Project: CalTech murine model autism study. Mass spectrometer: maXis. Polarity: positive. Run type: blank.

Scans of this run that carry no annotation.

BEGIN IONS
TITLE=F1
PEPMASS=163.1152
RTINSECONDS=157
163.114 100
161.071 19
160.076 86
153.984 12
149.065 72
145.104 16
140.060 15
137.082 18
137.059 51
107.036 32
105.012 19
98.016 21
84.961 10
79.025 14
75.027 14
END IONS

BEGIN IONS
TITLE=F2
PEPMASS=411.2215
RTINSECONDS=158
411.220 100
409.201 39
395.182 5
394.133 5
393.214 10
388.891 7
368.183 5
365.171 5
359.400 5
343.069 4
333.122 7
331.216 5
311.062 7
307.072 4
283.094 20
283.058 4
272.151 5
265.081 7
264.136 4
264.079 4
260.096 5
255.140 5
253.129 6
247.009 4
241.080 4
237.086 8
237.054 5
232.992 5
231.804 4
171.067 5
157.064 4
149.092 5
141.126 5
141.091 4
129.103 4
120.084 7
END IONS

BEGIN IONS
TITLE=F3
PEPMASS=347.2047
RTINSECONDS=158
336.001 9
325.013 10
310.216 8
308.212 18
307.212 78
287.691 13
284.685 12
264.144 15
263.146 11
239.114 13
235.104 9
234.074 9
223.120 23
217.041 12
213.106 8
212.052 11
211.145 9
209.105 10
207.096 10
207.060 9
203.105 8
202.963 9
201.090 15
201.050 9
200.103 18
186.099 21
185.096 100
181.129 9
171.015 46
167.059 10
159.053 11
155.022 18
125.013 9
122.944 12
116.004 10
108.091 8
END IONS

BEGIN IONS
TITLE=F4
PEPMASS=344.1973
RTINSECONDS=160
334.662 10
332.960 9
327.279 13
326.250 13
326.193 9
325.258 9
321.079 15
304.105 13
283.157 10
273.151 9
272.153 14
265.134 11
264.814 11
264.137 29
263.141 100
262.133 12
256.938 9
235.974 21
212.953 10
210.955 13
210.096 13
209.103 19
201.101 14
200.101 85
196.975 13
184.960 15
171.004 9
169.030 9
168.057 10
158.053 21
149.096 9
133.028 10
126.104 9
114.957 14
97.102 8
95.092 10
END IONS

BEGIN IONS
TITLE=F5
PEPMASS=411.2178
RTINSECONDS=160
411.219 100
409.202 30
409.118 4
408.219 6
395.220 10
393.210 4
391.380 5
386.202 5
380.935 4
354.846 4
349.196 7
346.146 4
340.227 10
330.257 4
311.068 4
307.067 4
297.135 6
293.109 4
291.023 5
286.966 5
286.947 4
283.286 5
283.089 29
265.074 11
256.099 5
251.054 4
250.111 4
240.076 6
233.993 5
233.117 4
231.128 4
215.103 4
206.968 6
206.104 4
191.138 5
162.972 4
END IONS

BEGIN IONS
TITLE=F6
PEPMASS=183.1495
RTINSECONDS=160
183.152 100
179.103 5
177.983 10
177.960 4
176.977 8
171.054 11
168.065 6
167.184 10
165.090 10
164.072 7
163.114 8
161.966 12
161.087 13
161.004 4
160.072 75
159.971 32
157.138 13
156.136 91
155.964 7
151.850 4
151.153 13
151.064 19
149.064 13
149.013 9
143.997 10
137.057 11
134.975 6
125.007 9
END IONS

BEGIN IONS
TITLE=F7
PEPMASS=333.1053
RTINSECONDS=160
333.106 100
331.210 9
320.003 4
319.709 4
314.380 7
309.213 12
309.104 5
308.218 6
290.215 4
289.163 4
273.002 7
263.146 5
252.150 4
243.051 5
239.076 4
237.071 5
231.007 4
230.046 36
224.126 6
222.109 4
214.096 4
205.088 8
201.111 5
199.104 4
188.017 5
185.036 5
181.120 5
176.017 4
172.011 10
171.009 5
168.978 6
149.064 4
144.189 5
138.008 11
137.009 4
105.070 4
END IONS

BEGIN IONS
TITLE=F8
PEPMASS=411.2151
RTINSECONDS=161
411.220 100
409.202 41
409.111 6
393.204 10
393.148 4
392.200 4
391.143 5
390.021 7
386.064 6
351.215 4
349.668 5
336.050 4
331.235 6
324.092 4
309.113 4
307.105 6
304.903 5
283.093 17
268.161 4
266.070 4
265.245 4
265.083 13
257.092 5
235.008 6
228.755 6
222.022 4
221.089 10
211.065 6
164.157 5
162.973 6
161.007 5
149.014 9
145.003 4
138.028 6
85.063 4
81.069 4
END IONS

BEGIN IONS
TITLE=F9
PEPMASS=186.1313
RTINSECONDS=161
186.131 77
182.129 11
181.125 72
164.116 16
163.116 100
163.073 2
147.109 3
145.106 18
143.994 2
139.080 2
127.093 8
121.067 3
95.016 3
93.037 7
77.004 2
75.027 7
END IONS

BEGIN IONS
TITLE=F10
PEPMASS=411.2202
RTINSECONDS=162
411.221 100
409.202 53
409.145 12
396.215 6
393.208 10
393.175 5
387.025 10
385.175 8
375.134 6
367.207 6
363.071 8
341.113 6
333.944 7
314.189 9
301.031 9
299.098 6
289.086 6
284.090 11
283.130 9
282.981 6
270.922 7
267.738 8
265.076 10
257.048 7
249.051 7
194.048 8
193.997 6
186.993 8
180.986 6
171.026 6
129.099 7
121.084 6
120.984 5
111.994 10
84.960 6
78.070 8
END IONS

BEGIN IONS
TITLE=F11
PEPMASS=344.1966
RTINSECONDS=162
344.196 5
327.774 4
326.266 6
325.258 15
289.182 7
285.041 4
284.161 6
273.140 4
272.164 6
264.139 4
264.104 4
263.143 100
255.231 4
234.161 4
233.011 5
232.166 4
231.958 6
230.099 4
222.033 4
217.042 8
212.950 6
209.104 13
206.103 4
203.108 9
201.098 4
200.101 80
192.097 5
185.100 17
163.074 4
158.054 4
155.103 7
153.007 4
136.017 4
131.001 4
123.116 5
95.017 9
END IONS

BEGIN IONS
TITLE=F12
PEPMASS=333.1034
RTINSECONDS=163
333.104 100
327.098 2
323.145 2
314.082 2
313.934 2
313.217 2
311.214 2
309.209 8
308.217 13
291.141 2
280.980 2
259.119 2
247.053 3
243.057 4
232.109 3
231.056 5
230.047 21
226.122 4
223.121 2
215.029 3
211.045 2
206.045 3
195.001 2
191.093 2
190.125 2
179.043 2
172.021 2
171.012 8
156.028 2
155.003 2
153.004 2
139.022 2
139.007 2
127.064 3
119.999 2
107.084 2
END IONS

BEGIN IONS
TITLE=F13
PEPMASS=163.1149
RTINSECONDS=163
163.112 38
161.090 7
160.070 41
152.988 16
151.066 54
151.043 8
149.878 9
149.064 100
147.098 17
145.105 14
140.059 21
137.056 30
128.083 11
128.052 28
123.084 5
101.004 10
95.011 32
93.011 14
END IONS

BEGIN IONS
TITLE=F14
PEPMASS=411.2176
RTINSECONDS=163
411.217 100
409.314 4
409.204 64
393.202 5
392.847 8
391.179 6
377.866 4
377.172 6
364.116 4
359.256 4
328.083 5
317.199 6
317.081 4
314.210 4
309.144 4
299.089 7
284.088 7
283.089 12
277.020 4
268.079 4
267.079 6
265.080 8
235.009 4
219.197 5
219.102 4
216.996 4
193.024 4
187.114 7
169.047 4
165.053 4
157.115 5
155.107 4
151.042 4
147.071 4
132.102 4
120.981 5
END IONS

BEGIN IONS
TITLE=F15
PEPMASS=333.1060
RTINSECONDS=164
333.106 100
331.247 2
331.210 3
330.100 4
329.205 3
324.214 3
318.085 3
317.914 3
309.212 7
308.220 15
307.224 3
296.233 2
295.218 5
287.105 2
265.079 3
243.048 3
232.061 2
231.043 5
230.047 25
227.204 4
225.121 3
224.121 7
204.996 3
202.921 2
189.026 2
188.009 3
179.075 3
173.016 2
172.012 4
171.015 4
156.018 4
155.020 6
154.001 4
150.057 3
140.045 2
129.036 3
END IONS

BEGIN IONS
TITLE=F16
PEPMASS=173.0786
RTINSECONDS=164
173.079 100
162.009 6
154.991 6
153.953 9
150.011 24
149.943 6
135.030 10
132.962 7
132.932 7
132.002 5
122.020 7
END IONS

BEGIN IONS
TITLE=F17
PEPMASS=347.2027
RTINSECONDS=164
321.104 7
314.085 10
309.185 6
309.115 7
308.210 20
307.214 66
307.148 7
303.217 6
297.922 8
283.097 9
265.144 11
264.140 11
240.110 7
239.117 20
224.122 10
223.117 15
219.095 8
217.045 7
203.109 15
201.101 17
200.103 7
189.044 8
187.098 8
185.095 100
171.016 23
169.124 8
169.053 6
168.056 8
159.054 7
153.003 17
136.018 6
123.080 7
102.088 8
101.069 8
93.038 8
84.085 10
END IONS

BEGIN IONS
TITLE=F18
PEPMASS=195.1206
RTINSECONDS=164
195.117 100
193.072 5
193.039 9
190.980 7
190.066 7
177.115 5
177.027 9
176.085 7
171.067 9
167.973 6
167.953 9
167.025 8
166.942 6
153.065 8
135.043 23
130.002 11
107.084 7
107.015 9
89.058 24
END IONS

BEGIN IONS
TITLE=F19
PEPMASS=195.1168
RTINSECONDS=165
195.115 100
188.965 4
182.070 7
178.008 2
177.108 3
177.032 4
158.017 6
157.053 7
153.118 4
153.073 8
149.138 5
143.923 6
139.050 9
135.044 30
134.100 5
133.087 7
123.020 5
122.016 6
119.002 4
END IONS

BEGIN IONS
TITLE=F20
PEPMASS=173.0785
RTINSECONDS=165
173.079 100
171.071 11
167.078 14
162.984 17
155.143 6
151.012 8
150.009 25
149.939 9
149.024 11
143.993 8
143.041 5
142.043 15
132.961 9
119.147 14
114.094 11
84.960 15
END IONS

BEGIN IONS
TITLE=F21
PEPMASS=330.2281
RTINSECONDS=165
328.180 8
313.175 7
308.212 55
307.212 100
296.118 4
295.194 11
249.095 5
248.196 5
240.117 4
239.114 29
233.069 5
230.048 18
229.038 5
224.118 15
223.120 32
223.087 9
215.089 4
210.032 4
192.879 4
189.014 5
173.014 6
172.017 6
171.016 82
163.121 5
155.070 6
155.018 28
154.000 5
153.003 14
139.025 7
138.006 4
137.095 4
137.009 16
125.037 5
121.014 7
97.068 4
77.006 4
END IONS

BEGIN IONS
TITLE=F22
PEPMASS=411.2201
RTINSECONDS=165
411.216 100
409.204 60
402.117 5
394.202 8
393.229 7
377.206 4
369.150 5
368.698 8
363.049 5
358.231 5
357.086 8
333.204 7
331.172 6
311.823 4
311.129 5
296.951 6
292.144 6
290.100 5
289.071 5
284.063 5
283.088 54
282.165 5
271.017 7
266.078 7
265.074 14
237.771 5
234.973 5
224.112 7
211.032 5
180.984 6
170.018 6
164.926 5
154.039 4
150.978 4
141.023 6
80.948 7
END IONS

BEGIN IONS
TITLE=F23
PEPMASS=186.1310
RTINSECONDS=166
186.131 73
182.126 7
181.951 2
181.125 86
164.116 10
163.115 100
145.105 9
127.094 10
107.052 3
95.015 2
93.036 6
75.026 3
END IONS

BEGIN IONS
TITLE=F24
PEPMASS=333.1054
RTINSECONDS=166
333.105 100
331.190 2
315.097 4
314.194 2
310.193 3
309.207 8
308.214 23
297.237 2
291.141 2
243.052 3
240.166 2
240.110 2
240.085 4
239.111 3
231.097 3
230.046 18
229.109 3
225.119 3
224.118 3
211.025 2
210.103 2
210.039 3
202.027 2
174.988 2
173.998 4
173.011 4
172.013 6
171.014 6
163.121 2
155.989 2
154.007 2
153.000 4
149.015 2
121.023 3
115.076 2
105.920 3
END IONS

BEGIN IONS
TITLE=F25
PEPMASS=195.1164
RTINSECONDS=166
195.116 100
189.035 4
185.093 5
183.871 3
177.102 9
172.986 2
170.980 7
167.024 12
164.080 4
159.091 4
139.050 10
137.031 5
135.042 14
134.088 5
133.087 6
125.023 3
121.097 3
93.071 3
89.058 4
END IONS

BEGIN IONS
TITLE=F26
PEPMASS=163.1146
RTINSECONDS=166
163.116 62
161.069 16
160.073 12
158.068 22
153.057 21
152.994 8
151.130 9
151.067 68
151.033 12
150.875 13
149.068 100
148.969 12
140.082 17
139.917 22
137.056 67
136.958 17
128.052 45
127.100 23
125.086 28
115.955 14
107.053 18
107.020 27
95.010 37
85.040 21
76.028 19
END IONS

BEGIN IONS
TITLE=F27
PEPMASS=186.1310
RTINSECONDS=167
186.131 66
182.128 8
181.126 77
164.116 9
163.115 100
145.104 13
127.093 10
107.053 2
93.036 2
77.006 3
75.026 5
END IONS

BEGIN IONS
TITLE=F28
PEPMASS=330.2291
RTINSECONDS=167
313.110 4
309.212 4
308.216 30
307.214 100
307.066 5
306.983 4
291.685 4
291.200 3
267.005 3
254.248 4
240.115 5
239.114 16
230.047 14
224.123 5
223.119 26
223.012 3
221.105 7
210.043 5
199.096 4
184.042 4
176.027 7
173.014 8
171.014 55
156.017 6
155.020 21
154.988 4
153.003 21
139.023 8
138.008 5
137.012 15
135.004 4
125.018 4
121.015 4
114.054 4
95.016 4
86.101 4
END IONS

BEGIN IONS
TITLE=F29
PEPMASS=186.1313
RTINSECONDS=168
186.130 69
182.131 9
181.124 70
164.116 5
163.115 100
145.104 13
127.093 8
125.060 3
121.066 2
93.037 6
83.084 2
75.026 6
END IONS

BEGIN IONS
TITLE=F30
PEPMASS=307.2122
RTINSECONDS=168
307.212 100
301.373 2
289.213 5
285.078 3
274.122 1
262.130 2
255.094 2
247.185 2
239.115 9
229.958 1
229.029 1
227.147 1
224.117 4
223.119 28
223.055 1
202.965 1
189.024 2
182.140 2
173.010 5
172.011 9
171.013 64
165.063 2
157.002 2
156.015 2
155.019 29
153.005 21
150.895 1
149.096 3
139.007 4
138.013 2
137.056 1
137.008 14
122.013 2
121.015 6
118.997 5
77.023 2
END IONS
